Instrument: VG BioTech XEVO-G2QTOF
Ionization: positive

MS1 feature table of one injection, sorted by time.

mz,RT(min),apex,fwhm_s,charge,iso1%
128.951,2.81,3.2e2,2,-,-
141.962,2.82,3.1e2,1,-,-
130.966,2.83,3.4e2,1,-,-
182.987,2.83,2.8e2,1,-,-
413.145,2.83,2.8e2,1,-,-
158.009,2.83,2.6e2,1,-,-
207.067,2.83,4.8e2,2,-,-
117.093,2.83,2.7e2,1,-,-
281.102,2.83,2.7e2,1,-,-
536.132,2.84,4.0e2,1,-,-
206.100,2.84,3.4e2,2,-,-
474.972,2.85,3.4e2,1,-,-
446.019,2.85,2.9e2,1,-,-
334.034,2.85,2.7e2,1,-,-
163.043,2.85,3.4e2,3,-,-
189.072,2.85,4.2e2,1,-,-
475.974,2.85,4.0e2,1,-,-
380.063,2.85,4.3e2,2,-,-
117.090,2.85,3.2e2,2,-,-
616.085,2.85,3.0e2,2,1,29
344.107,2.86,4.9e2,1,-,-
146.061,2.86,3.8e2,3,-,-
763.160,2.86,5.2e2,1,-,-
474.971,2.86,3.7e2,2,-,-
343.104,2.87,6.3e2,1,-,-
475.980,2.88,5.8e2,3,-,-
763.142,2.88,2.8e2,1,-,-
155.034,2.88,3.6e2,1,-,-
396.018,2.88,2.6e2,1,-,-
181.052,2.88,3.3e2,1,-,-
397.012,2.90,2.6e2,1,-,-
131.048,2.90,5.0e2,2,-,-
128.951,2.90,2.7e2,2,-,-
132.050,2.91,6.4e2,1,-,-
191.031,2.92,4.3e2,1,-,-
158.096,2.93,3.2e2,1,-,-
279.134,2.94,2.7e2,1,-,-
158.002,2.94,2.7e2,3,-,-
141.959,2.95,4.0e2,2,-,-
158.081,2.95,3.1e2,2,-,-
